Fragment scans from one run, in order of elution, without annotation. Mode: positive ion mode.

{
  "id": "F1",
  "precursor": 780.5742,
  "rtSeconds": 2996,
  "ms2": [[146.981,100],[164.005,13],[164.992,11],[184.073,41],[226.952,41],[242.928,13],[361.275,24],[362.927,16],[575.492,16],[597.484,32],[721.480,38],[722.476,13],[723.491,16],[724.490,12]]
}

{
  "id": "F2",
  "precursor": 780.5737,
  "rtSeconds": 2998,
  "ms2": [[146.981,100],[158.964,15],[184.074,51],[226.948,54],[355.260,15],[362.929,29],[430.917,17],[575.509,17],[576.522,18],[597.492,52],[598.484,27],[721.476,85],[722.479,41],[723.489,19]]
}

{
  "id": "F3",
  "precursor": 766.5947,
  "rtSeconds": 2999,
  "ms2": [[146.982,28],[158.966,8],[164.008,51],[184.073,100],[226.951,84],[294.941,13],[362.927,39],[430.913,30],[561.521,12],[562.527,10],[583.513,10],[707.496,77],[708.501,33],[709.493,7]]
}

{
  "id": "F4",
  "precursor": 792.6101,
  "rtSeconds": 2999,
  "ms2": [[146.981,53],[164.007,14],[184.074,77],[226.952,56],[294.951,13],[362.919,29],[404.918,14],[430.923,24],[609.520,31],[610.515,22],[733.515,100],[734.513,36],[754.525,21],[790.543,16]]
}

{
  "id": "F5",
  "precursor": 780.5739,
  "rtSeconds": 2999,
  "ms2": [[146.982,100],[158.963,21],[164.008,23],[184.073,50],[226.951,48],[362.927,29],[388.292,12],[430.916,16],[466.224,12],[597.487,55],[598.491,36],[721.479,64],[722.484,21],[767.579,16]]
}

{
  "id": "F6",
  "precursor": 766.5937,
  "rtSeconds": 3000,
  "ms2": [[120.966,11],[146.983,54],[158.963,16],[164.010,35],[184.074,100],[226.951,88],[294.937,11],[362.926,63],[430.914,35],[583.504,25],[707.500,99],[708.507,43],[709.507,13],[725.509,11]]
}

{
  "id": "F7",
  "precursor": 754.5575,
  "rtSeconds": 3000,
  "ms2": [[146.982,100],[184.073,55],[226.952,22],[265.967,7],[361.274,11],[362.277,6],[362.920,6],[549.490,7],[571.467,31],[572.471,17],[573.479,6],[694.519,11],[695.462,43],[696.466,20]]
}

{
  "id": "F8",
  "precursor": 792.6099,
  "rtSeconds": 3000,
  "ms2": [[146.983,63],[164.006,23],[184.074,61],[226.952,71],[294.943,18],[430.912,17],[587.540,43],[588.541,16],[609.521,26],[610.532,16],[733.510,100],[734.511,45],[754.531,25],[790.540,17]]
}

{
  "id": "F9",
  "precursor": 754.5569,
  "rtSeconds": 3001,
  "ms2": [[146.982,100],[164.990,8],[184.073,71],[226.952,23],[361.271,8],[362.924,11],[549.486,12],[550.489,8],[571.470,46],[572.475,17],[694.515,15],[695.462,54],[696.465,16],[697.459,8]]
}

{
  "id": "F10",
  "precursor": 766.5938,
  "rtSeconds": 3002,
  "ms2": [[120.967,8],[146.983,25],[158.965,21],[164.008,38],[184.074,85],[226.951,100],[294.938,19],[362.927,47],[430.916,40],[561.521,16],[584.503,8],[707.501,47],[708.499,19],[709.513,7]]
}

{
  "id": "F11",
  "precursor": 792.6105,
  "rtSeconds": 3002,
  "ms2": [[139.150,17],[146.981,80],[158.965,29],[164.011,17],[184.072,100],[226.950,71],[362.928,24],[430.917,19],[587.534,26],[609.522,22],[733.509,92],[734.508,49],[735.513,22],[790.562,27]]
}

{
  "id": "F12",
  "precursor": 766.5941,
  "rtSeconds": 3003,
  "ms2": [[120.965,11],[146.982,20],[158.963,12],[164.008,48],[184.073,73],[226.951,100],[294.941,8],[362.928,43],[430.912,40],[498.899,9],[561.528,9],[707.498,51],[708.504,28],[725.507,9]]
}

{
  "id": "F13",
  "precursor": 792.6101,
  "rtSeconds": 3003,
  "ms2": [[146.981,80],[184.073,78],[226.951,65],[362.925,23],[430.912,33],[484.277,14],[587.540,35],[588.552,21],[609.512,25],[733.510,100],[734.519,45],[735.517,24],[754.531,27],[790.571,16]]
}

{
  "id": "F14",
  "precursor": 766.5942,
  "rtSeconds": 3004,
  "ms2": [[146.980,41],[158.964,18],[164.008,47],[184.073,81],[226.951,100],[294.938,20],[362.927,69],[430.913,52],[498.897,9],[561.518,18],[583.504,11],[627.532,14],[707.496,79],[708.501,43]]
}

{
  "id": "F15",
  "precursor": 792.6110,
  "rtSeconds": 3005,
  "ms2": [[146.982,33],[164.006,22],[184.075,46],[226.951,27],[294.938,15],[307.304,15],[362.926,48],[430.913,26],[587.540,26],[588.541,15],[609.511,17],[728.507,16],[733.514,100],[734.516,40]]
}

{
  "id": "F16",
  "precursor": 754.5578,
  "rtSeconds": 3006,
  "ms2": [[146.982,100],[158.964,7],[184.072,91],[185.076,7],[226.950,24],[361.275,7],[549.493,22],[550.492,11],[571.464,30],[572.466,11],[694.522,8],[695.461,56],[696.464,26],[697.465,13]]
}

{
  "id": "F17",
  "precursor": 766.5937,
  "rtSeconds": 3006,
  "ms2": [[146.982,26],[158.963,9],[164.007,34],[184.073,48],[226.951,100],[294.939,17],[362.926,37],[363.932,7],[430.913,34],[561.522,10],[562.526,7],[583.498,9],[707.497,33],[708.501,22]]
}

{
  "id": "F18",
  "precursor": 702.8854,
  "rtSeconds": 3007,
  "ms2": [[158.963,15],[184.072,6],[226.952,100],[227.954,6],[294.936,11],[362.926,35],[430.914,9]]
}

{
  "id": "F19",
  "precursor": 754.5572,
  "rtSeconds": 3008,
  "ms2": [[146.981,100],[158.961,11],[184.073,80],[226.952,32],[430.909,13],[498.297,11],[549.489,22],[571.471,57],[572.471,24],[573.487,15],[694.513,13],[695.461,74],[696.465,36],[699.472,8]]
}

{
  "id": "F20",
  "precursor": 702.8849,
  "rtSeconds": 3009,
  "ms2": [[158.963,14],[184.072,5],[226.951,100],[227.957,3],[294.939,12],[362.925,23],[430.912,10]]
}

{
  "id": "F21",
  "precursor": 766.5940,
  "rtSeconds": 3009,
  "ms2": [[146.982,24],[158.964,16],[164.008,39],[184.073,42],[226.951,100],[294.936,15],[362.926,65],[430.914,39],[498.904,10],[566.885,8],[583.503,8],[702.858,6],[707.496,43],[708.499,23]]
}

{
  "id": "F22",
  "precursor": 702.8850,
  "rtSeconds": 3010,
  "ms2": [[158.964,13],[184.072,5],[226.951,100],[227.956,5],[294.940,8],[362.926,26],[363.927,4],[430.913,8]]
}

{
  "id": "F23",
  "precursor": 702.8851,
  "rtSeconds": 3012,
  "ms2": [[158.965,13],[184.072,4],[226.952,100],[227.957,3],[294.939,12],[362.926,27],[430.913,9]]
}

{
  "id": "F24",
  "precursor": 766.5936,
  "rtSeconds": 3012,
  "ms2": [[120.965,6],[146.981,16],[158.963,15],[164.008,34],[184.072,25],[226.951,100],[294.938,14],[362.927,41],[430.915,41],[498.906,7],[561.523,10],[583.510,8],[707.501,27],[708.501,11]]
}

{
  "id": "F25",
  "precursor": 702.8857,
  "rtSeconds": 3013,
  "ms2": [[158.965,12],[184.075,5],[226.952,100],[294.939,10],[362.927,25],[430.914,12]]
}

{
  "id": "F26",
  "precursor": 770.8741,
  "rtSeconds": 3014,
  "ms2": [[146.982,7],[158.963,13],[164.009,20],[184.075,32],[226.952,100],[227.955,5],[294.938,19],[362.926,57],[363.934,5],[430.915,37],[498.901,5],[627.513,4],[708.501,6],[767.579,4]]
}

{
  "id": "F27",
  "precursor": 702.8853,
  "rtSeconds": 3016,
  "ms2": [[158.964,14],[226.952,100],[294.938,8],[362.926,32],[430.914,9]]
}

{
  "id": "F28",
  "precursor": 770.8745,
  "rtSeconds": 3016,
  "ms2": [[146.983,4],[158.964,18],[164.008,11],[184.073,30],[226.952,100],[294.937,11],[362.925,46],[363.931,4],[430.913,38],[498.903,8],[627.528,5],[708.501,4],[725.507,4],[766.561,4]]
}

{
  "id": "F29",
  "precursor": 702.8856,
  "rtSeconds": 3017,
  "ms2": [[158.965,12],[226.952,100],[227.954,5],[294.938,12],[362.925,22],[430.914,9]]
}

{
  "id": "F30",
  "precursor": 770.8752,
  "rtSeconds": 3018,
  "ms2": [[120.966,5],[146.985,5],[158.965,17],[164.009,11],[184.073,22],[226.951,100],[227.953,7],[294.940,12],[362.927,60],[363.930,4],[430.915,35],[431.915,4],[498.899,6],[767.578,6]]
}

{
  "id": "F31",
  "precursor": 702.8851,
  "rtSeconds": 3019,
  "ms2": [[158.965,17],[184.074,5],[226.952,100],[227.956,3],[228.957,3],[294.939,12],[362.926,28],[363.935,3],[430.913,9]]
}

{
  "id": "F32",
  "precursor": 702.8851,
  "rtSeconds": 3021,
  "ms2": [[158.964,11],[226.951,100],[227.954,4],[294.938,11],[362.927,23],[430.913,10]]
}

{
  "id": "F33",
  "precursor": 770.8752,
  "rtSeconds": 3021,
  "ms2": [[146.982,3],[158.964,16],[164.009,15],[184.074,19],[226.952,100],[227.955,5],[294.939,13],[362.927,55],[363.929,4],[430.914,31],[431.916,4],[566.891,4],[708.503,5]]
}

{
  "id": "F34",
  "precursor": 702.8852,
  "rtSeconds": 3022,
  "ms2": [[158.964,10],[226.952,100],[227.955,7],[294.938,12],[362.927,28],[430.912,8]]
}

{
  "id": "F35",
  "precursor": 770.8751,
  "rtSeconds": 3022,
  "ms2": [[120.965,5],[146.982,4],[158.963,9],[164.007,17],[184.073,26],[226.951,100],[294.939,11],[362.927,54],[363.928,5],[430.912,28],[431.919,4],[498.903,4],[566.884,4],[767.586,4]]
}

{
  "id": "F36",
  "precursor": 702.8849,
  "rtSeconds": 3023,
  "ms2": [[158.965,13],[184.074,5],[226.952,100],[227.955,5],[294.938,10],[362.927,21],[430.915,10]]
}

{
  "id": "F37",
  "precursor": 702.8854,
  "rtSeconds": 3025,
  "ms2": [[158.964,15],[184.074,10],[226.952,100],[227.955,5],[294.938,15],[362.925,28],[430.913,10]]
}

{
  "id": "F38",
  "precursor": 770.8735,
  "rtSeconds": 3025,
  "ms2": [[120.966,6],[146.982,5],[158.965,7],[164.008,28],[184.073,43],[226.951,100],[227.954,7],[242.924,5],[294.938,9],[362.925,45],[430.914,41],[498.900,5],[566.892,5],[767.581,6]]
}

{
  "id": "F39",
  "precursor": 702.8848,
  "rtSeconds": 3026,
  "ms2": [[158.963,11],[184.072,16],[226.951,100],[227.956,7],[228.956,3],[294.938,9],[362.925,18],[430.914,6]]
}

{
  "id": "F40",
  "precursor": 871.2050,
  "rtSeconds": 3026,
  "ms2": [[158.965,19],[226.951,100],[227.959,13],[242.930,11],[294.939,22],[362.926,46],[430.910,55],[431.916,11],[498.899,17],[514.868,11],[566.886,18],[634.880,8],[702.865,8],[806.564,11]]
}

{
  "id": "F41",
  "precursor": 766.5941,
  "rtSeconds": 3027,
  "ms2": [[120.967,8],[146.981,20],[158.964,10],[164.009,49],[184.073,94],[226.952,100],[294.940,9],[362.926,64],[430.914,26],[561.533,9],[562.531,9],[583.501,17],[707.497,50],[708.492,15]]
}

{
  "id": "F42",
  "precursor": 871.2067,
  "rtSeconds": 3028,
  "ms2": [[158.964,22],[226.951,100],[242.922,11],[294.938,13],[295.941,9],[362.928,56],[394.882,10],[430.913,21],[431.918,8],[498.884,10],[582.866,11],[766.563,8],[805.587,8],[806.542,12]]
}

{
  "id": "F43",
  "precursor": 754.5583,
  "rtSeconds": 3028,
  "ms2": [[146.982,64],[164.007,10],[184.073,100],[226.951,29],[362.924,9],[378.901,8],[549.486,13],[550.484,8],[571.470,35],[572.476,8],[695.461,36],[695.576,8],[696.469,18],[711.509,7]]
}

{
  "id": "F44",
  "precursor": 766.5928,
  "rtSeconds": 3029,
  "ms2": [[120.967,11],[146.982,25],[158.964,11],[164.008,58],[184.074,100],[226.951,80],[242.925,14],[294.941,11],[362.928,43],[430.913,32],[561.523,11],[707.497,61],[708.502,21],[709.506,14]]
}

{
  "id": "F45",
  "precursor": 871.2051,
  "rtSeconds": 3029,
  "ms2": [[226.951,86],[260.898,11],[276.946,10],[294.935,30],[362.927,100],[364.930,14],[430.915,62],[431.923,11],[446.881,15],[447.900,12],[498.912,16],[566.891,12],[568.371,10],[806.559,10]]
}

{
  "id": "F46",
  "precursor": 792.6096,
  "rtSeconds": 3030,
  "ms2": [[146.983,56],[184.075,65],[226.953,57],[242.926,25],[362.928,56],[378.901,19],[430.909,23],[571.459,19],[587.544,53],[588.539,17],[733.516,100],[734.519,35],[735.517,27],[790.554,21]]
}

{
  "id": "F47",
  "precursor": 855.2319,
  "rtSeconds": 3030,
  "ms2": [[146.980,26],[158.964,31],[226.949,100],[242.923,67],[310.913,26],[362.926,44],[372.102,41],[378.899,51],[430.918,36],[446.887,41],[448.889,33],[498.901,26],[514.888,26],[702.867,25]]
}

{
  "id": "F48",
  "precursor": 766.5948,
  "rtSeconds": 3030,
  "ms2": [[120.965,11],[146.981,25],[164.009,54],[184.074,100],[185.079,8],[226.952,76],[362.926,26],[430.917,18],[561.525,14],[562.525,8],[583.514,8],[707.498,48],[708.501,32],[709.502,16]]
}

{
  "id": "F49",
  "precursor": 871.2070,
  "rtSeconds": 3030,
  "ms2": [[158.964,20],[226.952,100],[242.929,17],[273.190,12],[294.934,15],[362.925,76],[430.913,35],[446.890,23],[498.898,18],[566.886,16],[634.878,12],[780.543,16],[806.576,17],[832.610,15]]
}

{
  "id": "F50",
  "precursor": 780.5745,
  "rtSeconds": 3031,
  "ms2": [[146.982,100],[184.074,44],[226.952,52],[361.269,18],[362.926,14],[465.241,15],[498.896,15],[573.530,16],[597.487,46],[598.487,22],[599.486,29],[721.478,87],[722.477,43],[723.482,18]]
}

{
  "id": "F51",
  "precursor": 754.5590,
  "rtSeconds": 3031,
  "ms2": [[146.982,67],[184.073,100],[226.952,8],[242.923,8],[362.933,6],[430.914,9],[549.487,15],[570.523,6],[571.472,35],[572.469,12],[694.516,10],[695.459,43],[696.464,17],[697.488,8]]
}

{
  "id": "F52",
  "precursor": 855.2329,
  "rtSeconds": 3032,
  "ms2": [[226.951,100],[242.923,28],[356.065,43],[371.095,49],[372.099,32],[378.900,56],[430.084,34],[430.916,42],[446.886,51],[447.901,46],[465.218,28],[498.903,30],[514.876,54],[792.594,45]]
}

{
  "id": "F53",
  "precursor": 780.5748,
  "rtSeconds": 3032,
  "ms2": [[146.982,84],[158.962,21],[164.996,14],[184.074,100],[226.951,49],[362.924,36],[430.914,24],[575.501,20],[576.499,14],[597.484,99],[598.485,26],[721.476,92],[722.478,43],[723.480,20]]
}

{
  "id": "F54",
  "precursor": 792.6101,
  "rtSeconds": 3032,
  "ms2": [[146.981,36],[184.074,100],[185.080,10],[226.952,21],[430.912,9],[587.541,9],[588.545,9],[609.515,14],[649.505,8],[721.466,9],[733.509,73],[734.520,25],[735.489,10],[790.531,11]]
}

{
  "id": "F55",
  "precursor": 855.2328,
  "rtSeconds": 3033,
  "ms2": [[226.953,78],[242.930,45],[299.066,46],[300.062,43],[355.072,100],[357.065,57],[359.027,42],[362.927,94],[371.104,85],[372.105,46],[373.101,50],[430.916,46],[431.085,57],[447.117,72]]
}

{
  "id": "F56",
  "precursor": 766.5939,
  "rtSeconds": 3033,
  "ms2": [[120.965,10],[146.981,16],[164.009,41],[184.074,100],[226.951,31],[362.928,13],[430.915,9],[561.524,9],[562.530,7],[583.513,7],[584.502,6],[605.551,6],[707.497,54],[708.506,12]]
}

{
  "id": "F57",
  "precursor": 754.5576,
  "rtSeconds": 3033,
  "ms2": [[146.982,57],[158.968,6],[184.074,100],[226.953,19],[361.275,5],[549.486,8],[550.510,7],[571.467,29],[572.473,11],[612.547,4],[694.518,8],[695.460,25],[696.465,10],[697.471,6]]
}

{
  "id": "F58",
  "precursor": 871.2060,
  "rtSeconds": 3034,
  "ms2": [[158.962,22],[184.070,16],[226.951,100],[294.941,16],[362.925,46],[430.911,26],[431.908,15],[498.899,27],[508.343,9],[566.898,12],[766.569,11],[767.585,14],[793.573,10],[806.555,11]]
}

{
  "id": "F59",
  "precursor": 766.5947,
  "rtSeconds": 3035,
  "ms2": [[146.982,7],[164.008,27],[184.074,100],[185.075,3],[226.951,18],[294.941,7],[362.929,11],[430.912,6],[561.523,8],[627.526,6],[707.499,37],[708.497,10],[709.503,4],[725.504,5]]
}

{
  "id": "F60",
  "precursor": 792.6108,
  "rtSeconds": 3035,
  "ms2": [[146.981,18],[162.956,10],[164.010,10],[184.073,100],[226.951,12],[242.922,6],[294.938,7],[430.914,6],[587.543,8],[588.545,6],[707.498,5],[733.518,39],[734.521,25],[790.542,13]]
}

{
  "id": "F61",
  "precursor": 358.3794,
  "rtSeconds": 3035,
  "ms2": [[102.092,15],[103.096,11],[106.037,13],[106.087,64],[163.074,12],[169.100,14],[184.071,16],[264.277,12],[268.290,11],[296.336,13],[314.341,13],[335.122,12],[340.360,100],[341.363,17]]
}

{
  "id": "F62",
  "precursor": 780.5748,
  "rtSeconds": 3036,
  "ms2": [[146.981,89],[184.073,100],[226.952,15],[242.925,13],[361.277,17],[362.285,11],[362.924,14],[465.242,10],[575.507,21],[576.501,10],[597.482,42],[598.485,22],[721.478,55],[722.484,21]]
}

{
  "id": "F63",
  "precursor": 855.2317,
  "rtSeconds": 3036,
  "ms2": [[223.063,47],[224.065,42],[297.081,49],[355.071,100],[356.071,83],[357.068,67],[358.069,41],[371.101,88],[372.103,59],[373.099,78],[429.090,37],[430.091,35],[431.082,63],[446.125,35]]
}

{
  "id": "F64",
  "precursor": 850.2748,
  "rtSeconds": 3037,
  "ms2": [[223.062,25],[281.051,14],[297.082,31],[299.063,21],[355.071,100],[356.069,30],[357.067,17],[371.101,84],[372.101,31],[373.098,16],[429.089,37],[431.085,13],[445.121,24],[446.119,12]]
}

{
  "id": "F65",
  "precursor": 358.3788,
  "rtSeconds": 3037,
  "ms2": [[88.082,19],[102.090,28],[105.035,15],[106.088,30],[107.082,17],[289.800,16],[296.333,16],[297.297,15],[314.340,32],[315.338,12],[340.359,100],[341.359,26],[342.368,15]]
}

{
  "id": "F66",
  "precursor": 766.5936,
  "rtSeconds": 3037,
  "ms2": [[146.981,8],[164.009,19],[184.073,100],[185.077,4],[226.951,10],[362.928,5],[430.913,4],[561.527,3],[562.522,3],[707.499,22],[708.504,9],[709.510,4],[725.503,6]]
}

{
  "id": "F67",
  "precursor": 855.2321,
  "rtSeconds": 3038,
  "ms2": [[226.951,35],[297.082,31],[298.082,33],[299.061,37],[355.069,73],[356.071,94],[357.067,100],[359.030,53],[371.101,88],[372.101,94],[373.100,71],[429.091,44],[430.091,50],[431.086,52]]
}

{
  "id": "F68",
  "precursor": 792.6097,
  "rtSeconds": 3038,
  "ms2": [[146.980,23],[164.011,10],[184.073,100],[185.076,11],[226.952,11],[242.924,7],[362.922,13],[430.912,7],[587.542,7],[609.519,7],[610.527,6],[733.511,24],[734.513,17],[788.634,6]]
}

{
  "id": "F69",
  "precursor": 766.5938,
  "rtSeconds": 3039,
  "ms2": [[120.966,3],[125.000,4],[146.983,5],[164.007,19],[184.074,100],[185.077,7],[226.951,13],[362.925,8],[430.911,4],[561.519,7],[707.498,22],[708.502,11]]
}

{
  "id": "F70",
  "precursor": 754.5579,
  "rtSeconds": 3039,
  "ms2": [[146.982,13],[184.074,100],[185.073,3],[549.484,5],[571.470,12],[572.474,4],[694.526,6],[695.458,10],[696.470,7]]
}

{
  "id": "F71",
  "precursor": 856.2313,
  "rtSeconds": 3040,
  "ms2": [[223.065,25],[226.951,35],[299.064,37],[355.069,44],[356.071,75],[357.067,90],[358.069,35],[361.028,30],[371.100,76],[372.101,66],[373.098,100],[374.098,53],[431.086,36],[447.118,34]]
}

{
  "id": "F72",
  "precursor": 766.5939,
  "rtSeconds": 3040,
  "ms2": [[146.982,8],[164.009,15],[184.074,100],[185.076,4],[226.954,7],[430.911,3],[561.524,3],[707.498,16],[708.503,6]]
}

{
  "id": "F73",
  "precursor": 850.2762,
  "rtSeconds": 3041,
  "ms2": [[223.063,27],[297.082,12],[299.062,32],[355.071,100],[356.069,31],[357.068,19],[359.029,15],[371.100,85],[372.103,29],[373.097,24],[429.089,35],[430.090,12],[445.122,26],[446.123,15]]
}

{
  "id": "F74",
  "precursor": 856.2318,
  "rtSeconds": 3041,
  "ms2": [[184.073,28],[223.062,27],[299.074,40],[301.058,33],[355.068,93],[356.069,69],[357.069,85],[358.071,29],[371.102,77],[372.101,49],[373.096,100],[374.100,27],[431.085,33],[447.117,45]]
}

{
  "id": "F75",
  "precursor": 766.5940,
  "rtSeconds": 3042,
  "ms2": [[146.981,6],[164.008,16],[184.073,100],[185.077,7],[226.952,8],[362.925,4],[561.519,3],[627.535,3],[707.498,16],[708.499,8]]
}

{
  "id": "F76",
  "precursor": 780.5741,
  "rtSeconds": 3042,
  "ms2": [[146.982,34],[162.954,6],[184.073,100],[185.076,7],[226.950,11],[361.279,7],[387.286,8],[389.305,6],[575.501,9],[597.483,34],[598.480,11],[721.476,44],[722.478,15],[723.483,7]]
}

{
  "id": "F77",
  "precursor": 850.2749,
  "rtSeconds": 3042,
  "ms2": [[223.063,44],[297.082,23],[299.062,26],[355.070,100],[356.070,31],[357.068,18],[359.027,17],[371.101,91],[372.101,49],[373.100,26],[429.089,33],[430.089,14],[445.119,38],[446.122,14]]
}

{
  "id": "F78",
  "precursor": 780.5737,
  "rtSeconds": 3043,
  "ms2": [[146.983,38],[184.073,100],[185.077,10],[226.951,13],[362.932,8],[387.297,5],[478.341,5],[575.502,9],[597.484,27],[598.490,12],[599.502,5],[721.480,40],[722.479,12],[723.482,5]]
}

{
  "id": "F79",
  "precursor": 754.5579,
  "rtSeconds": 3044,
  "ms2": [[146.981,17],[184.073,100],[362.274,3],[571.468,8],[572.471,5],[695.461,12],[696.462,6]]
}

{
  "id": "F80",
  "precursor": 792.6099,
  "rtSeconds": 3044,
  "ms2": [[125.002,4],[142.170,4],[146.981,17],[153.126,4],[164.010,4],[184.074,100],[185.076,11],[186.081,8],[226.949,13],[587.529,7],[609.517,10],[733.511,21],[734.512,14],[790.543,4]]
}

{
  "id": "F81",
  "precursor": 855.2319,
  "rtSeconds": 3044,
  "ms2": [[184.073,39],[223.064,43],[226.952,31],[297.081,39],[355.071,100],[356.071,78],[357.068,79],[371.102,98],[372.100,66],[373.099,75],[374.098,32],[429.090,60],[430.087,35],[445.116,36]]
}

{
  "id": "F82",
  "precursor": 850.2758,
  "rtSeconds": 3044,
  "ms2": [[223.063,26],[281.053,15],[299.061,22],[355.070,100],[356.069,38],[357.067,19],[359.029,15],[371.101,99],[372.102,37],[373.098,18],[429.090,42],[430.091,19],[431.088,15],[445.119,35]]
}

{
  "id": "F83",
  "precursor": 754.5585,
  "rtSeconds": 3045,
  "ms2": [[146.982,16],[184.074,100],[185.075,4],[361.274,4],[571.466,9],[572.470,6],[694.507,4],[695.460,9],[697.468,3]]
}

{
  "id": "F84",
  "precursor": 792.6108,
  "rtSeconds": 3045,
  "ms2": [[146.983,22],[158.963,8],[164.008,7],[167.983,4],[184.074,100],[185.074,8],[226.951,9],[362.927,6],[430.907,5],[587.542,4],[609.521,5],[733.513,22],[734.514,10],[766.553,5]]
}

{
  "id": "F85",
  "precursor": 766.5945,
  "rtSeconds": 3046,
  "ms2": [[146.982,5],[164.008,7],[184.073,100],[185.077,5],[226.951,9],[362.929,4],[430.916,4],[561.529,4],[707.497,20],[708.504,8]]
}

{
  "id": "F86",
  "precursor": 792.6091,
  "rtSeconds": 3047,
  "ms2": [[146.982,18],[164.006,4],[184.073,100],[185.076,8],[226.951,5],[308.305,4],[490.360,4],[587.539,6],[588.534,7],[609.520,7],[733.513,19],[734.514,11],[754.562,5],[767.557,4]]
}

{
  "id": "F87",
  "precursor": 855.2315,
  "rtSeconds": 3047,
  "ms2": [[184.074,47],[223.064,39],[224.067,26],[300.064,26],[355.070,79],[356.069,100],[357.067,71],[371.101,94],[372.101,73],[373.100,68],[429.087,44],[430.915,26],[431.087,29],[445.120,32]]
}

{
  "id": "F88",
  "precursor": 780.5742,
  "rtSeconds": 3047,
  "ms2": [[146.982,48],[184.073,100],[226.954,5],[361.272,9],[362.281,10],[465.229,9],[575.509,8],[597.483,22],[598.490,16],[599.501,5],[721.475,30],[722.473,9],[723.489,5],[754.550,5]]
}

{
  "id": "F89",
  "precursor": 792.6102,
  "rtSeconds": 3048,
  "ms2": [[146.983,5],[147.989,6],[158.964,5],[164.016,5],[184.073,100],[185.076,12],[226.952,6],[453.880,5],[587.538,6],[609.525,9],[649.503,5],[728.520,5],[733.521,26],[734.515,16]]
}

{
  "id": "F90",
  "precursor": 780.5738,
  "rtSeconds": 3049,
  "ms2": [[146.983,42],[147.986,5],[158.961,5],[184.073,100],[185.081,8],[226.948,8],[430.914,6],[597.488,20],[598.485,14],[599.492,7],[721.476,22],[722.481,13],[723.492,7],[766.583,5]]
}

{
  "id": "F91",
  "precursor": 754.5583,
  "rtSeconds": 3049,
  "ms2": [[146.982,25],[184.073,100],[185.077,4],[361.274,4],[571.471,6],[695.465,8],[696.464,4]]
}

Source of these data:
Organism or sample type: Homo sapiens
Acquired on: maXis
Study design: Sputum samples from people with cystic fibrosis are compared with samples from non-CF (healthy) individuals by LC-MS/MS on a maXis instrument. The design supports a comparison of disease groups.
Sample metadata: clinical group: cystic fibrosis; material: sputum; method: maXis instrument, HPLC
Study: CF sputum HPLC CF v non-CF maxis
Tags: Cystic Fibrosis
